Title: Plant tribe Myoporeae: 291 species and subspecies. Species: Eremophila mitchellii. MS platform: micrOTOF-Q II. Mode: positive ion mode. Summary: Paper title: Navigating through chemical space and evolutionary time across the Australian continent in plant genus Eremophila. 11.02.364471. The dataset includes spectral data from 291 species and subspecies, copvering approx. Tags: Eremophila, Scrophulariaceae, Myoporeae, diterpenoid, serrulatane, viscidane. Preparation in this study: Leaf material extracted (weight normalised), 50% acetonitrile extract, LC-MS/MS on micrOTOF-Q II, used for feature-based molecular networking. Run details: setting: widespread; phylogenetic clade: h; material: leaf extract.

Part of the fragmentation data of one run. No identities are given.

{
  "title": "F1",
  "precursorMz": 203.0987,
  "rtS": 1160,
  "mz": [117.0696,91.0531,115.0519,118.0750,105.0689,143.0535,143.0878,145.1162,95.0879,185.0966,131.0911,159.1401,161.0598,117.1473],
  "y": [100,25,21,12,8,7,6,6,6,6,5,5,4,4]
}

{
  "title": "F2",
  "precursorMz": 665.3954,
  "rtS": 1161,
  "mz": [315.1962,333.2068,316.1989,334.2110,191.0712,259.1343,205.0874,271.2061,317.2029,219.1020,203.0711,245.1165,331.1847,272.2096,299.1938,260.1357,215.1424,192.0750,231.1019,297.1837,335.2117],
  "y": [100,52,19,11,8,8,7,5,3,3,3,2,2,2,2,2,2,2,1,1,1]
}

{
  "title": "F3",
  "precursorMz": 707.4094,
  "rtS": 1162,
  "mz": [689.4045,313.1840,299.2007,690.4069,331.1909,391.2177,271.2016,314.1781,229.1562,257.1226,629.3835,373.1997,630.4030,374.2000,205.0840,239.1055,691.4044,317.2162,303.1862,315.2238,392.2375,109.1039,300.2107,269.1833,612.4185,257.1880,611.3984,147.0479],
  "y": [100,81,65,64,58,25,22,21,21,16,14,13,12,12,11,10,10,10,9,8,8,8,8,7,7,7,7,7]
}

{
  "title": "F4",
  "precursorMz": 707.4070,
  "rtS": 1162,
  "mz": [689.4124,313.1802,299.2019,690.3997,331.1898,629.3783,373.2051,229.1557,691.3994,630.3752,332.1880,314.1884,374.2063,391.2097,300.2074,191.0631,243.1325,257.1118,303.1950,611.3815,257.1811,271.2144,315.1900,215.1454,147.0435,392.2166,205.0878,213.1218],
  "y": [100,63,44,44,41,29,22,19,19,18,13,13,12,12,12,10,10,9,9,8,8,8,7,7,7,6,6,6]
}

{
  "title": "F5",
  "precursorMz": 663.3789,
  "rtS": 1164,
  "mz": [315.1957,333.2045,331.1908,259.1352,191.0675,332.1843,205.0900,313.1814,316.2008,245.1157,271.2084,272.2029,315.3164,334.2086,219.0958,191.1164,203.0638,247.1270,515.2501,297.1915,99.0835,125.1357,243.1583],
  "y": [100,52,41,12,11,9,8,7,7,5,4,4,4,4,4,3,3,3,3,3,3,3,2]
}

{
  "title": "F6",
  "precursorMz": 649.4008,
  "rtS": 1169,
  "mz": [631.3970,299.2005,315.1966,297.1866,317.2146,632.4010,191.0723,300.2064,613.3846,614.3829,633.3997,333.2144,281.1958,243.1381,229.1219,298.1918,189.0975,231.1050,201.1247,217.1099,597.4531,621.9097,255.1993,318.2208,369.7927,175.0736,205.0906,187.0754],
  "y": [100,94,56,53,47,44,32,25,18,15,14,13,11,11,10,9,9,8,8,8,7,6,6,6,6,6,6,6]
}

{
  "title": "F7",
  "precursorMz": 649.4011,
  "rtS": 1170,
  "mz": [299.2032,631.3970,297.1861,317.2163,315.1934,632.4023,613.3827,191.0674,300.1995,633.3895,614.3939,255.1809,316.1967,205.0831,333.2054,298.1939,189.0865,595.3560,318.2220,229.1205,215.0875,324.2029,187.0720,219.1740,243.1413,231.1339,255.1308,191.1270],
  "y": [100,91,45,40,34,33,32,28,17,15,14,13,12,11,10,9,9,9,9,8,8,7,7,7,7,7,7,6]
}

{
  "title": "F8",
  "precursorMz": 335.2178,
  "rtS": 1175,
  "mz": [177.0555,145.0280,195.0611,178.0584,194.0556,117.0335,146.0303,215.1431],
  "y": [100,21,13,12,10,8,8,6]
}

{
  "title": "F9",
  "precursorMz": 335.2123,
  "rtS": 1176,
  "mz": [177.0558,178.0540,145.0259,149.0581,195.0646,177.1305],
  "y": [100,18,15,6,6,5]
}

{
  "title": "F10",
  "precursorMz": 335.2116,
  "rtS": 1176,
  "mz": [177.0547,145.0290,178.0582,146.0370,195.0639,243.1434],
  "y": [100,31,12,9,6,5]
}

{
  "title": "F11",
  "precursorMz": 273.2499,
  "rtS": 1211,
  "mz": [121.1026,81.0704,95.0858,109.1019,107.0860,93.0703,149.1325,91.0545,123.1133,137.1330,161.1323,163.1526,69.0708,135.1180,67.0538,105.0694,217.1990,83.0848,97.1016,147.1171,79.0522,77.0405,189.1635,203.1750,122.1017,94.0685,82.0732,147.1584],
  "y": [100,76,59,51,50,46,26,25,24,23,22,21,20,20,11,11,10,10,9,9,9,9,9,8,8,8,7,7]
}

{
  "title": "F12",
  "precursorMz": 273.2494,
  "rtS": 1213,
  "mz": [121.1006,95.0859,81.0697,93.0693,107.0863,109.1027,149.1324,123.1161,163.1494,135.1176,83.0870,161.1332,137.1326,79.0545,122.1046,67.0528,189.1641,203.1805,177.1620,119.0875,69.0714,217.1981,105.0710,273.2510,147.1159,133.1016,94.0734,108.0876],
  "y": [100,60,59,47,40,33,24,21,20,19,11,11,11,10,10,9,9,9,8,7,7,7,6,6,6,6,6,6]
}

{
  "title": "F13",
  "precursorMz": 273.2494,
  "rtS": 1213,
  "mz": [121.1009,95.0857,81.0696,93.0702,109.1013,107.0858,149.1335,135.1163,123.1165,163.1497,67.0544,161.1315,79.0538,122.1059,69.0699,137.1341,177.1637,105.0705,217.1964,83.0847,147.1164,91.0541,203.1779,97.0989,96.0878,175.1462,119.0861,189.1662],
  "y": [100,59,56,38,37,37,24,21,18,16,11,11,10,9,9,9,9,7,7,7,6,6,6,5,5,5,5,5]
}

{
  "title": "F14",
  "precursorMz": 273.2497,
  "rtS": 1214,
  "mz": [121.1011,81.0701,93.0697,95.0855,107.0859,109.1019,149.1323,123.1170,163.1479,135.1162,69.0694,161.1354,177.1648,122.1043,79.0534,105.0695,217.1948,119.0854,91.0558,137.1330,67.0560,147.1185,97.1005,83.0869,203.1788,133.0987,189.1664,96.0888],
  "y": [100,49,42,36,35,35,32,21,17,15,14,11,10,8,8,8,8,7,7,7,7,7,6,6,5,5,5,5]
}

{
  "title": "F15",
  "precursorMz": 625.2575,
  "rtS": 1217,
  "mz": [625.2641,565.2343,538.3129,608.2471,277.2667,538.2618,581.2696,566.2612,609.3748],
  "y": [100,6,5,5,4,4,4,4,3]
}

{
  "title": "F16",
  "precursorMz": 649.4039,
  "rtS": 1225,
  "mz": [631.4008,315.1940,299.1994,333.2035,632.4059,205.0829,229.1530,271.2090,316.1958,215.1530,633.3901,317.2160,300.2014,633.4412,613.3944,259.1331,257.1934,334.2144,191.0675,243.1381,272.2089,161.0936,201.1992,315.3253,614.3820,479.4356,191.1129,201.1230],
  "y": [100,87,68,57,55,22,22,19,15,12,11,11,11,10,10,10,9,9,9,8,7,6,5,5,5,5,5,5]
}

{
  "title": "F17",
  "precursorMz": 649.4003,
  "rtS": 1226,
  "mz": [315.1971,631.3968,333.2054,632.3984,299.2019,259.1363,316.2019,633.3947,229.1583,334.2094,271.2068,613.4059,317.1982,257.1950,331.1873,313.1733,300.2028,595.3727,205.0861,297.2347,297.1863,349.2069,191.0665,614.4068,241.1282,191.1677,245.1525,613.5009],
  "y": [100,97,81,54,43,19,19,18,16,14,14,13,12,11,10,9,8,8,7,7,7,7,7,7,6,5,5,5]
}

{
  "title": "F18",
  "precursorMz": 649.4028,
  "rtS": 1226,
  "mz": [315.1961,631.3943,333.2069,299.2027,632.4011,632.4709,316.2010,271.2059,334.2069,205.0837,633.4041,300.2054,229.1598,331.1896,191.0745,317.2073,613.4178,259.1370,297.1755,245.1385,596.3886,230.1613,269.1913,272.2119,217.0732,595.3718,260.1461,219.1266],
  "y": [100,89,53,40,38,23,19,19,15,12,11,11,11,9,9,8,7,7,6,6,6,5,5,5,5,4,4,4]
}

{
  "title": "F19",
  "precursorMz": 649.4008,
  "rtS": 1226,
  "mz": [631.4009,315.1951,333.2085,632.4031,299.2021,316.1953,229.1607,205.0900,297.1832,259.1282,271.2003,633.4302,613.3805,215.1406,272.2141,300.2129,317.2042,316.2600,634.4395,334.2047,331.1902,614.3953,257.1970,243.1382,595.3769,230.1618,302.2144,187.0842],
  "y": [100,85,42,42,40,23,16,16,12,12,12,12,10,10,10,9,9,7,7,7,7,7,6,5,5,5,4,4]
}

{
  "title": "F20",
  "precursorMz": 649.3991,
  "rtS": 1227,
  "mz": [631.4014,315.1934,333.2069,632.4032,299.2011,229.1591,334.2068,205.0879,316.1998,271.2074,613.3907,300.2070,215.1418,259.1279,331.1871,191.0672,633.4001,313.1774,245.1567,297.1775,257.1982,245.1183,317.2185,260.1487,187.1065,215.1044,243.1430,615.4089],
  "y": [100,98,56,50,37,21,19,19,18,17,14,13,13,10,9,9,8,8,6,6,5,5,5,4,4,4,4,3]
}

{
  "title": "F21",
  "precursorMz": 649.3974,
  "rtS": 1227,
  "mz": [631.3981,315.1942,632.3964,333.2085,299.1996,316.2032,334.2111,229.1581,271.2065,205.0866,259.1354,201.1187,215.1436,633.4414,317.2096,613.4048,331.1946,191.0708,633.3940,257.1871,300.2086,614.3813,227.1574,297.1911,231.1051,203.0810,298.1895,595.3758],
  "y": [100,97,60,46,29,27,20,17,16,11,11,9,8,8,8,8,7,7,7,7,7,6,5,5,5,5,5,5]
}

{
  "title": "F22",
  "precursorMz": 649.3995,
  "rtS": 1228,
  "mz": [631.4008,315.1969,333.2041,632.4001,299.2015,316.2013,229.1565,271.2046,259.1304,633.4072,205.0904,334.2082,613.3904,300.2035,191.0698,272.2104,257.1888,317.2008,297.1810,331.1890,215.1409,203.0718,243.1340,595.4349,595.3110,297.2354,335.2205,201.1246],
  "y": [100,95,57,49,46,26,23,22,17,13,13,12,12,11,11,10,9,8,8,8,7,7,7,5,5,5,4,4]
}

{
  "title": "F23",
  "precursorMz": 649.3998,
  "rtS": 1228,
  "mz": [631.3946,315.1960,333.2047,632.4048,299.1991,229.1572,316.1994,271.2051,300.2043,257.1901,205.0864,259.1312,334.2040,633.3994,613.3951,614.3871,331.1786,297.1807,333.3233,189.1291,245.1488,184.0758,191.0685,215.1387,243.1351,272.2080,206.0863,316.2651],
  "y": [100,85,67,63,34,28,24,20,15,15,12,12,12,11,9,9,8,7,6,5,5,5,5,5,5,5,5,5]
}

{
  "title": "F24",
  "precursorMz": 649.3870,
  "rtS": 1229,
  "mz": [631.3979,315.1956,333.2057,632.3958,299.1981,271.2101,259.1272,316.2003,229.1550,613.3782,334.2093,297.1783,205.0844,257.1878,317.2047,215.1495,191.0721,272.2050,203.0670,633.3994,201.0826,300.2099,595.3698,331.1862,313.1707,460.7583,216.1472,245.1291],
  "y": [100,79,74,46,38,23,23,19,17,14,14,11,11,10,9,8,8,8,7,7,7,7,7,6,5,5,5,5]
}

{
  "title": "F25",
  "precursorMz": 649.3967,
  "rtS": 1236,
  "mz": [299.1997,317.2106,300.2061,318.2136,243.1359,187.0752,315.1976,189.0938,175.0726,333.2151,631.3780,297.1866,203.1146,595.4062,219.0954,632.4178,244.1412,229.1802,257.1880,283.2693,316.1924,527.0875,245.1283],
  "y": [100,51,30,18,17,16,14,11,11,10,8,6,6,5,5,5,5,5,4,4,4,4,4]
}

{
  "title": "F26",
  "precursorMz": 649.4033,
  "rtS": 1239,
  "mz": [299.2009,317.2113,300.1997,189.0929,175.0727,243.1378,318.2202,203.1049,187.0742,215.1106,201.0972,315.1945,319.2207,191.0779,301.2125,173.0947,334.1975,333.1974,189.0564,191.1140,480.2595,244.1401,297.1816,176.0938,316.0565,368.3377,613.3723,553.3597],
  "y": [100,35,23,12,9,8,8,6,6,4,3,3,3,3,3,3,2,2,2,2,2,2,2,2,2,2,1,1]
}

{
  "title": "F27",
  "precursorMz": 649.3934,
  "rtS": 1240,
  "mz": [299.1983,317.2101,300.2011,243.1366,318.2183,189.0898,187.0735,175.0742,203.1068,301.2055,191.0780,315.2033,188.0882,313.1750,333.2125,243.2179,203.0732,215.1042,219.1078,215.1511,595.5009,257.1377,229.1239,605.4250,176.0755,231.1377,429.7206],
  "y": [100,51,21,13,9,7,7,5,5,4,4,4,4,3,3,3,3,2,2,2,2,2,2,2,2,2,2]
}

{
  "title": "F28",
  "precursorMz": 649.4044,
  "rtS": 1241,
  "mz": [299.2016,317.2093,300.2011,243.1366,318.2168,189.0899,175.0786,203.1023,187.0723,315.1927,333.1954,201.0884,631.4074,190.1018,300.3457,245.1454,281.2209,301.2100,314.2338],
  "y": [100,46,23,13,13,12,11,7,5,4,4,4,3,3,3,2,2,2,2]
}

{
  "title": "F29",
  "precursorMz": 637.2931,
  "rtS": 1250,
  "mz": [637.2980,581.2452,582.2458,583.2504,393.1064,525.1938],
  "y": [100,67,21,6,4,4]
}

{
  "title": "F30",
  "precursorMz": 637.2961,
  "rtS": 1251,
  "mz": [637.2970,581.2456,582.2542,583.3145,525.1754,581.4792,583.2438,526.2225],
  "y": [100,74,17,6,5,5,5,4]
}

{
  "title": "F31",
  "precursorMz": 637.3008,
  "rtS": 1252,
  "mz": [637.3038,581.2402,582.2579,525.1733,337.0211,539.9287,583.2413,476.4994],
  "y": [100,79,16,9,7,6,6,5]
}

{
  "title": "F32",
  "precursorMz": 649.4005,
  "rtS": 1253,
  "mz": [299.1999,317.2105,300.2009,189.0954,315.1956,333.2067,175.0814,318.2157,191.0741,187.0725,243.1362,334.2574,297.1807,532.6035,217.1140,203.1097,331.1879,205.0827,301.2074,601.8391,316.1919],
  "y": [100,41,22,11,9,9,8,8,8,5,5,4,3,3,3,3,3,3,3,3,3]
}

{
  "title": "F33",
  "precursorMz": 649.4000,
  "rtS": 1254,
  "mz": [299.2002,317.2128,300.2101,318.2089,333.2026,187.0778,189.0862,191.0667,315.1964,203.1058,243.1402,331.1961,175.0721,259.1690,281.1541,289.1612,297.1919,244.1383,70.9513,83.0866,217.1105,192.0759,99.0871,109.1050,175.1065],
  "y": [100,34,13,12,8,8,7,7,6,6,6,5,4,3,3,2,2,2,2,2,2,2,2,2,2]
}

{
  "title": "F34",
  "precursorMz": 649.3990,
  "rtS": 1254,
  "mz": [299.2003,317.2105,300.2026,318.2169,189.0878,191.0667,333.2086,315.1933,243.1398,301.2065,175.0784,313.1836,187.0775,203.1069,231.1569,225.1068,97.1009,595.3723,205.0905,215.1038,316.1854,192.0819,143.0780,204.1049,244.1394,335.3978,245.1191,203.0684],
  "y": [100,46,23,9,9,6,6,5,5,4,4,4,4,3,3,2,2,2,2,2,2,2,2,2,2,2,2,2]
}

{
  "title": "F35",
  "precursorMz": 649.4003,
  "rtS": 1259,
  "mz": [299.1989,631.4046,315.1978,317.2109,333.2167,300.2090,632.4067,259.1360,613.3776,316.1997,334.2036,205.0872,191.0648,219.1023,297.1870,243.1423,318.2122,317.3217,189.0944,175.0795,633.4116,173.0957,260.1398,283.2091,215.1297,227.1404,301.2091,283.3243],
  "y": [100,63,62,24,24,23,19,15,15,14,12,11,10,8,7,7,6,6,6,6,6,5,5,5,5,5,5,5]
}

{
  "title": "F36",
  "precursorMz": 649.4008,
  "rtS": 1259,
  "mz": [299.1981,315.1935,631.3978,632.4099,333.2060,317.2141,316.2032,259.1338,633.4145,613.3810,229.1587,243.1550,205.0920,271.2142,334.2217,300.2146,613.4935,175.0798,187.0903,191.0699,318.2124,260.1352,297.1896,231.1028,416.9092,595.3876,614.3887,189.1168],
  "y": [100,82,82,62,56,34,25,21,18,18,18,16,15,14,13,10,8,8,7,7,7,7,7,7,7,7,6,6]
}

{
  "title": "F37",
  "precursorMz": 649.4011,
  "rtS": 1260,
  "mz": [631.4007,315.1964,299.1996,333.2033,632.4000,334.2106,316.1987,317.2069,300.2091,613.3913,259.1313,271.2082,633.4019,205.0831,215.1457,229.1577,318.2078,283.2018,613.4695,614.3854,245.1081,201.1193,258.1833,191.0703,230.1546,297.2020,227.1387,217.1366],
  "y": [100,80,63,52,38,22,19,19,16,14,11,10,9,7,7,7,6,6,5,5,5,5,5,5,5,4,4,4]
}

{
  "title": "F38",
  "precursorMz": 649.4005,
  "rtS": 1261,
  "mz": [315.1937,631.3979,632.3953,333.2064,299.1987,271.2058,316.1956,205.0866,613.3814,614.3740,334.2066,297.1792,259.1316,300.2012,317.2093,229.1615,215.1429,633.3972,191.0644,243.1343,203.0706,298.1832,245.1416,227.1453,607.1891,257.1887,260.1292,239.1295],
  "y": [100,89,47,46,45,18,16,15,14,13,12,10,9,8,8,8,8,6,6,5,5,5,4,4,4,4,4,3]
}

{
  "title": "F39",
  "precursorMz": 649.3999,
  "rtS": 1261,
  "mz": [631.4010,315.1965,632.4009,333.2080,299.2014,271.2025,613.3890,334.2071,229.1610,205.0845,316.2015,300.2000,614.3873,633.4040,259.1324,191.0695,215.1390,317.2200,297.1875,272.2123,260.1277,245.1073,201.1255,219.1004,301.2185,203.0706,231.1008,216.1386],
  "y": [100,76,44,39,31,21,17,12,12,11,11,11,10,9,9,7,7,6,6,6,5,5,4,4,3,3,3,3]
}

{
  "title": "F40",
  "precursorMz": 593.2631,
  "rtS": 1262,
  "mz": [591.2710,533.2969,533.2428],
  "y": [100,32,30]
}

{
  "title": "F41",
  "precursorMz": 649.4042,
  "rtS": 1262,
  "mz": [631.3973,315.1956,333.2047,632.3978,299.1986,334.2110,316.2008,613.3900,271.2073,259.1339,317.2041,229.1590,633.3942,300.2025,205.0860,614.3960,297.1830,217.0862,631.5832,634.4316,191.0706,215.1481,595.3699,175.0697,227.1473,257.1912,272.2052,614.5061],
  "y": [100,82,59,53,39,19,18,15,12,11,11,10,10,10,8,7,6,6,5,5,5,5,5,5,5,4,4,4]
}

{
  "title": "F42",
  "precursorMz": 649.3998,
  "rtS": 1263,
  "mz": [631.3988,315.1953,632.4000,333.2079,299.1986,316.1993,334.2011,271.2043,613.3825,229.1620,633.4146,300.2017,215.1436,259.1348,614.3959,297.1886,317.2019,257.1873,191.0665,205.0796,298.1788,201.1232,272.2009,203.0665,257.1495,331.2163,187.0716,227.1341],
  "y": [100,74,48,35,34,19,16,15,15,14,9,8,7,7,6,6,6,6,6,5,5,5,4,3,3,3,3,3]
}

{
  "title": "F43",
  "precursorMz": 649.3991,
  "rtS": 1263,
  "mz": [631.3960,315.1965,333.2056,632.3987,299.2000,316.1913,613.3766,271.2042,633.4315,229.1614,205.0922,300.2002,297.1829,334.2100,316.2327,259.1330,191.0733,633.3699,317.2161,257.1809,614.3780,595.3934,272.2054,229.1149,215.1435,241.1264,219.1031,203.1011],
  "y": [100,96,46,44,31,29,19,19,12,11,11,10,10,10,9,8,7,7,7,7,6,6,5,5,5,4,4,4]
}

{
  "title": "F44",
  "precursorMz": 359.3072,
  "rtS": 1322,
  "mz": [71.0853,95.0863,85.1016,109.1032,97.1004,81.0694,267.2673,111.1151,123.1164,83.0867,341.3039,69.0697,67.0531,137.1332,99.1167,86.1036,342.2958,285.2779,96.0866,82.0702,84.0868,127.1439,249.2869,113.1359,286.2894,149.1251,151.1686,268.2756],
  "y": [100,65,54,43,42,34,22,22,22,21,19,17,17,14,13,10,10,8,7,6,6,6,5,5,5,5,5,5]
}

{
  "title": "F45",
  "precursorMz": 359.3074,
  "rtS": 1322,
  "mz": [71.0855,85.1005,95.0861,81.0696,109.1032,97.1018,123.1163,83.0855,111.1183,267.2704,69.0685,67.0541,341.3094,285.2751,137.1304,99.1154,268.2686,113.1326,151.1454,72.0894,96.0882,153.1661,86.1111,57.0706,127.1464,79.0537,110.1048,75.0436],
  "y": [100,95,79,31,30,30,25,23,20,19,19,17,14,13,12,11,8,8,7,7,5,5,5,4,4,4,4,4]
}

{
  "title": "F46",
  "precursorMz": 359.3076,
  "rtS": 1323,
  "mz": [71.0853,85.1011,95.0852,109.1025,81.0687,83.0856,69.0699,97.1021,267.2659,123.1137,341.3080,67.0571,99.1173,111.1175,113.1316,285.2743,97.0635,249.2540,110.1055,84.0881,268.2701,137.1323,98.1062,75.0456,342.3097,86.1106,125.1430,111.0805],
  "y": [100,96,83,49,46,38,25,25,24,22,16,13,13,12,10,8,7,7,6,6,6,6,6,6,5,5,5,5]
}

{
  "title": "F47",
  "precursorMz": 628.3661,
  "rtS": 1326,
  "mz": [315.1976,109.1014,207.1044,317.2083,316.2030,628.3707,110.1035,231.0987,208.1034,299.2047,287.1994,229.0878,287.3027,314.1945,299.2788,203.0796,269.2127,243.3035,215.0656,297.1977,241.2920],
  "y": [100,40,34,30,27,16,9,7,6,6,5,5,5,5,5,4,4,4,4,4,4]
}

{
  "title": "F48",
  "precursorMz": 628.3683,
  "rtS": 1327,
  "mz": [315.1998,317.2064,109.1008,316.2015,628.3741,207.1049,315.2929,318.2141,208.1083,299.1868,287.2275,173.1016,313.1572,201.0975,242.2252,241.1964,202.0617,203.1076,269.1946,295.1692,314.1883],
  "y": [100,54,39,38,32,29,13,13,11,7,6,6,6,6,5,5,5,5,5,5,5]
}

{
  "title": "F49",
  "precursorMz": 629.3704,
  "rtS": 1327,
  "mz": [315.1940,207.1022,317.2117,316.2019,109.1029,110.1067,318.2150,203.0665,287.2017,231.0929,314.1788,202.0650,241.2018,313.2051,269.1969,203.1023,267.2098,297.1934,327.7876],
  "y": [100,51,49,34,29,11,6,6,6,5,5,5,5,4,4,4,4,4,3]
}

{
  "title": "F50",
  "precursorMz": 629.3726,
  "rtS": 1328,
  "mz": [315.1950,317.2085,207.1006,109.1024,316.2031,269.1904,318.2178,231.0956,299.2439,228.1746,208.1091,231.1642,629.3778,287.2067,270.1909,257.1841,313.1959,206.1200],
  "y": [100,73,33,32,31,10,8,6,6,6,5,5,5,4,4,4,4,4]
}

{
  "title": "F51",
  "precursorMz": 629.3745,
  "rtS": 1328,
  "mz": [315.1964,317.2089,316.2015,109.1016,207.1013,318.2159,208.1083,629.3701,269.1830,287.1987,229.0849,322.2758,189.0986,287.3133,83.0848,313.2102,231.1446,110.1056,242.1983],
  "y": [100,75,41,40,39,14,12,12,10,7,6,6,6,5,5,5,5,5,4]
}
